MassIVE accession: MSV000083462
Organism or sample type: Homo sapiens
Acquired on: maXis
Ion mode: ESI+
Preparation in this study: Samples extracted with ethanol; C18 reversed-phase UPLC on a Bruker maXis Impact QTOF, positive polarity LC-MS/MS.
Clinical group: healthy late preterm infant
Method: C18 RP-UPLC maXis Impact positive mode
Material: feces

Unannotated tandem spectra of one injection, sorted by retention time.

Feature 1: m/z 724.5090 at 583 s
724.5105 100
721.4978 3
583.3739 5
582.8746 9
582.3723 16
310.2871 7
309.2818 40
303.2898 3
285.2830 12
133.0864 4

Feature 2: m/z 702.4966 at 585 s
702.4948 100
561.3564 4
560.8526 10
560.3566 15
365.1360 22
311.2915 4
310.2859 9
309.2813 34
285.2808 12
184.0753 34

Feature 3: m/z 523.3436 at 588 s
523.3432 100
520.4052 3
401.3082 2
236.1381 2
235.1334 2
207.0180 2

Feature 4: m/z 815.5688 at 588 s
815.5685 100
813.5673 16
813.0636 22
812.5643 21
621.4224 6
505.3377 6
447.2962 6
389.2554 5
309.2818 7
186.1263 5

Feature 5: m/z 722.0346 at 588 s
582.8752 13
582.3732 29
447.2931 6
310.2852 19
309.2820 100
285.2798 22
177.1136 6
144.0780 7
133.0874 8
89.0625 7

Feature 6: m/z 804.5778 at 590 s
679.4660 58
621.4232 61
563.3815 61
505.3388 75
447.2968 76
389.2548 60
309.2836 57
175.1349 100
157.1230 48
117.0928 98

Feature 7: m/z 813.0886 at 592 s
679.4669 62
621.4216 74
563.3791 85
505.3395 88
447.2969 84
389.2541 64
309.2810 100
186.1261 59
175.1351 65
117.0929 70

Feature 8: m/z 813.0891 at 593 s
737.5096 49
679.4646 58
621.4241 69
563.3789 67
505.3387 86
447.2974 66
389.2535 71
309.2826 100
175.1346 74
117.0927 58

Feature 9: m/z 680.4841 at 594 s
680.4840 48
538.8469 5
538.3466 8
366.1414 23
365.1391 100
338.1128 7
337.1075 46
310.2864 4
309.2808 16
285.2800 5

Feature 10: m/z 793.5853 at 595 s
792.0537 17
791.5518 53
791.0518 100
790.5493 90
648.4141 14
309.2809 13
175.1347 20
117.0931 17
115.0774 12
87.0454 12

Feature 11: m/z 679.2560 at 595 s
538.8458 4
538.3423 8
366.1408 20
365.1383 100
338.1123 7
337.1068 39
309.2818 13
285.2822 5

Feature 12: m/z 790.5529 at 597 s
790.5486 100
648.9103 8
648.4189 10
311.2936 10
310.2847 13
309.2816 54
285.2787 9
133.0872 10
115.0771 8
87.0473 12

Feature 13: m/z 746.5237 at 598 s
746.5234 100
744.8541 21
604.8930 9
604.3826 15
311.2971 7
310.2854 16
309.2820 60
285.2816 16
263.2592 6
133.0885 5

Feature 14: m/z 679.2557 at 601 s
538.8473 4
538.3423 6
366.1417 22
365.1393 100
338.1112 9
337.1066 44
309.2813 12

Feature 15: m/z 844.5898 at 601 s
844.5899 100
679.4655 6
621.4232 7
563.3820 7
505.3403 7
447.2949 6
309.2812 11
186.1264 5
175.1351 5
117.0925 5

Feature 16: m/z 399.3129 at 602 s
399.3109 100
396.4590 6
340.1885 4
150.0935 11
117.9634 5
115.9651 4

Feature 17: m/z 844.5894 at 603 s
844.5889 100
679.4671 8
621.4228 7
563.3799 7
505.3393 8
447.2963 6
389.2543 7
309.2799 8
175.1338 5
117.0926 6

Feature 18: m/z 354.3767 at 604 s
354.3759 100
352.2176 5

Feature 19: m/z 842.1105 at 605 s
737.5084 63
679.4651 71
621.4222 100
563.3825 99
505.3391 81
447.2950 97
389.2532 65
309.2816 84
175.1336 79
117.0922 100

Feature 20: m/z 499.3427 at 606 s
499.3419 100
496.5801 5

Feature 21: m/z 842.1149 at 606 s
679.4619 63
621.4228 75
563.3818 61
505.3397 88
447.2969 83
389.2525 57
309.2801 98
186.1283 58
175.1332 72
117.0931 100

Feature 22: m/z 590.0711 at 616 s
590.0698 100
505.3414 6
447.2962 8
389.2542 6
261.1370 6
249.0660 8
247.0495 6
232.1168 9
203.0940 8
174.0740 11

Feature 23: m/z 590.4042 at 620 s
590.4043 100
563.3773 6
505.3366 9
447.2943 9
423.1897 7
389.2525 7
249.0646 8
232.1169 10
203.0935 13
174.0741 11

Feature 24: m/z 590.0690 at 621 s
590.0711 100
447.2987 10
389.2550 8
249.0632 10
233.1155 7
232.1146 8
203.0930 11
174.0737 17
155.0804 8
154.0585 7

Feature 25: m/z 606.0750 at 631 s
324.2581 19
323.2577 100
319.1895 30
261.1379 27
249.0656 25
233.1132 21
232.1172 43
203.0948 42
175.0718 29
174.0741 39

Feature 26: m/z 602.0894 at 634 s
505.3395 67
467.3134 49
447.2979 100
438.2921 60
409.2689 63
389.2524 68
380.2526 61
323.2545 80
313.2020 48
175.1368 50

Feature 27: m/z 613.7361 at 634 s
610.7505 50
610.4232 100
610.0886 38
563.3850 36
505.3337 38
423.1918 31
365.1392 33
249.0632 47
232.1152 36
174.0771 46

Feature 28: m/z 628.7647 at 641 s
628.7642 100
621.4213 9
563.3806 6
447.2912 9
389.2505 6
317.1731 8
232.1152 6
203.0946 9
174.0765 7
117.0909 6

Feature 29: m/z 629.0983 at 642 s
629.0991 100
621.4227 11
563.3801 7
505.3388 9
447.2988 8
389.2534 9
232.1152 6
203.0939 10
174.0732 8
117.0922 6

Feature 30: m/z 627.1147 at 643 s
625.5089 10
625.0385 12
624.0370 100
623.0377 10
621.4218 13
542.0135 9
505.3394 11
447.2961 10
232.1158 8
203.0933 9

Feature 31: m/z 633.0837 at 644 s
630.5180 34
630.1046 49
629.7692 100
629.5140 39
629.4327 74
563.3762 28
505.3352 29
365.1489 32
307.1084 31
174.0749 38

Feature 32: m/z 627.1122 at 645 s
625.0390 14
624.0361 100
623.0345 9
621.4261 15
542.0134 10
505.3371 13
447.2928 15
389.2559 11
174.0725 9
117.0930 12

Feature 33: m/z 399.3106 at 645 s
399.3109 100
397.4244 7
396.4214 17
116.9737 6
115.9632 4

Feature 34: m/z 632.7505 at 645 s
630.5181 15
630.0992 18
629.7672 62
629.5123 15
629.4344 100
629.0997 56
621.4234 11
307.1084 11
247.0497 11
203.0948 12

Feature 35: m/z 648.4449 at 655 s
648.4465 100
621.4225 7
563.3790 8
505.3387 7
467.3082 6
447.2933 9
438.2909 7
409.2688 6
337.1062 12
117.0921 6

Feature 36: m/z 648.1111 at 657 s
648.1129 100
621.4207 6
563.3813 6
505.3374 7
467.3106 5
447.2957 13
438.2935 6
409.2690 7
389.2534 9
337.1059 11

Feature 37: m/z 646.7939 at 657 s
621.4193 73
563.3759 73
505.3351 92
467.3135 74
447.2935 100
438.2907 65
389.2523 87
337.1080 74
174.0731 54
117.0929 81

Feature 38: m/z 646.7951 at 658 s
621.4204 71
563.3786 58
505.3362 71
496.3332 40
447.2949 100
438.2917 51
409.2689 46
389.2513 78
175.1342 36
117.0921 47

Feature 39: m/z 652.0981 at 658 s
649.7805 7
649.4500 18
649.1153 65
648.7803 95
648.4466 100
648.1127 8
505.3386 8
423.1910 7
337.1056 27
307.1039 7

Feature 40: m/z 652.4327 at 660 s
649.4520 42
649.1140 96
648.7819 100
648.4504 19
621.4254 27
563.3738 21
505.3369 21
337.1059 91
232.1142 22
174.0736 36

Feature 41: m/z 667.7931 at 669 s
667.7936 100
621.4271 7
563.3713 7
505.3376 8
496.3332 7
467.3125 6
447.2948 8
438.2913 9
409.2710 10
389.2505 7

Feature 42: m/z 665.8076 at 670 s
621.4229 100
563.3825 94
505.3361 90
496.3359 62
467.3140 72
447.2947 90
409.2720 78
389.2581 79
175.1339 73
117.0913 72

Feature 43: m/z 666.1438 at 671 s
621.4211 78
563.3786 70
505.3365 83
467.3107 63
447.2949 83
438.2896 57
409.2668 48
389.2536 100
175.1341 60
117.0929 52

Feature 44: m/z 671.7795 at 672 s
668.7975 31
668.4614 77
668.1275 100
667.7941 12
563.3830 9
307.1071 10
249.0626 8
232.1159 9
203.0936 10
174.0732 9

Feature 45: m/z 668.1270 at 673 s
668.1288 100
621.4202 10
563.3781 10
505.3373 8
496.3317 8
467.3140 9
447.2939 12
438.2918 10
409.2692 9
389.2519 9

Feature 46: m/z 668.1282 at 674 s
668.1271 100
621.4208 13
563.3800 10
505.3340 9
467.3125 8
447.2941 13
438.2910 11
409.2669 11
389.2526 10
380.2484 9

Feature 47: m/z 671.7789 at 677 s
668.7955 38
668.4621 75
668.1291 100
667.7948 16
621.4160 11
597.3177 13
307.1048 12
232.1140 12
203.0949 13
174.0741 15

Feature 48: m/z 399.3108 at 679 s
399.3111 100
353.6853 13
353.1852 6
352.6832 20
324.6507 6
264.1008 22
191.1459 5
166.9899 5
147.1210 7
115.9633 5

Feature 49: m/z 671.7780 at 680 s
669.1350 13
668.7969 51
668.4610 100
668.1270 96
667.7915 19
597.3238 9
563.3848 13
539.2689 9
261.1365 9
117.0935 9

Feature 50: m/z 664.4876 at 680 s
607.3943 48
563.3818 29
551.3323 74
505.3394 40
496.2724 36
495.2680 100
447.2968 42
439.2074 33
438.2905 31
409.2709 38

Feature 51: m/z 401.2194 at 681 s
399.3102 100
353.6814 19
353.1812 17
352.6830 43
344.6628 12
266.1000 9
264.1044 8
248.0733 24
147.1192 11
115.9663 8

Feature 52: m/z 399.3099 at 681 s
399.3091 100
397.2929 7
353.1827 11
352.6796 17
271.1151 5
248.0739 6
191.1456 5
147.1179 10
133.9771 8
115.9645 6

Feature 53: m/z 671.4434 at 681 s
668.8021 19
668.4608 65
668.1295 100
667.7923 97
667.4579 7
655.3586 6
621.4257 6
481.2313 5
249.0630 6
174.0730 6

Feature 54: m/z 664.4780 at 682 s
621.4222 51
563.3784 51
551.3328 54
505.3350 59
495.2694 100
467.3124 36
447.2946 60
438.2932 46
389.2523 65
380.2472 42

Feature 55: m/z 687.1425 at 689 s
687.1409 100
679.4616 8
621.4199 7
525.3517 8
496.3341 6
447.2935 8
438.2917 5
409.2694 5
380.2504 7
117.0927 8

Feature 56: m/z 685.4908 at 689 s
679.4632 94
621.4178 80
563.3773 74
505.3340 100
467.3112 66
447.2935 75
409.2675 98
389.2517 68
380.2467 90
117.0928 78

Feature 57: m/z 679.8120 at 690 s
621.4193 14
505.3340 11
496.3333 13
467.3129 15
447.2928 14
438.2913 14
366.1416 25
365.1371 100
337.1068 51
175.1349 11

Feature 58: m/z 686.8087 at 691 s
686.8066 100
679.4603 9
621.4240 8
563.3768 10
467.3092 8
447.2957 10
438.2899 10
389.2536 8
175.1340 8
117.0919 9

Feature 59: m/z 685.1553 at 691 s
679.4586 75
621.4201 60
563.3791 75
505.3369 86
496.3333 68
467.3090 75
447.2937 75
409.2711 79
389.2549 71
380.2486 100

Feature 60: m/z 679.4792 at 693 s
679.4749 17
467.3142 21
447.2935 30
438.2852 16
409.2705 17
389.2538 21
366.1417 24
365.1366 100
337.1087 42
117.0927 29

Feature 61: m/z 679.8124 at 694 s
496.3394 22
467.3101 23
447.2955 19
438.2878 25
409.2715 30
389.2494 24
365.1383 100
337.1067 64
175.1343 22
117.0917 20

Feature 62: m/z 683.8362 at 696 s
679.4557 73
621.4225 74
563.3757 65
505.3359 80
496.3283 68
467.3147 68
447.2957 100
438.2914 63
409.2691 80
389.2527 83

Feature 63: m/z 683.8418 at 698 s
679.4642 90
621.4209 82
525.3554 66
505.3360 94
496.3308 66
467.3104 78
447.2943 75
438.2898 73
409.2697 100
389.2517 89

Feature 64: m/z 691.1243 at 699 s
688.8164 5
688.4782 13
688.1462 34
687.8096 75
687.4742 100
687.1385 12
686.8088 4
365.1361 4

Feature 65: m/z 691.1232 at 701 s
688.8169 4
688.4785 10
688.1412 28
687.8108 76
687.4747 100
687.1393 11
621.4191 4
175.0697 5

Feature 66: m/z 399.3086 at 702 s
399.3113 100
397.2962 5
373.9645 3
203.0223 3
191.0033 3
171.0343 3
133.9752 5
131.0017 4
118.9684 4
115.9659 11

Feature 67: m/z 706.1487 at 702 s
706.1529 71
687.4891 5
679.4590 5
525.3542 7
409.2700 5
389.2566 7
366.1422 15
365.1352 100
203.0925 6
117.0912 5

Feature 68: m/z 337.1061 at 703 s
337.1059 100
335.1830 23
157.0227 5

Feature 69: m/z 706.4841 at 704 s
706.4860 93
679.4527 7
467.8085 7
467.3081 6
447.2939 10
438.2897 8
389.2536 6
366.1387 13
365.1375 100
186.1243 6

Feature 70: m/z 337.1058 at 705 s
337.1060 100
335.1860 18

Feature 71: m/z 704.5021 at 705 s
679.4540 15
621.4248 13
505.3370 14
467.3112 16
447.2975 23
409.2648 15
366.1369 13
365.1366 100
351.2283 15
175.1388 14

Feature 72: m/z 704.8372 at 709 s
679.4644 26
621.4211 25
505.3363 33
496.3276 21
467.3102 24
438.2887 35
409.2692 33
365.1374 100
175.1330 23
117.0927 27

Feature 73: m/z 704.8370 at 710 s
563.3766 27
525.3544 22
505.3370 23
467.3112 28
447.2976 28
438.7929 21
438.2911 22
409.2628 22
389.2523 23
365.1367 100

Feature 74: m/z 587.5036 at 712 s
587.5012 100
305.2457 4

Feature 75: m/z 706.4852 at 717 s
706.4868 100
496.3340 5
467.8117 5
467.3119 4
447.2946 5
438.2876 5
409.2682 5
389.2503 4
365.1370 11
117.0924 5

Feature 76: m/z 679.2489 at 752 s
366.1408 18
365.1353 100
338.1086 9
337.1046 52
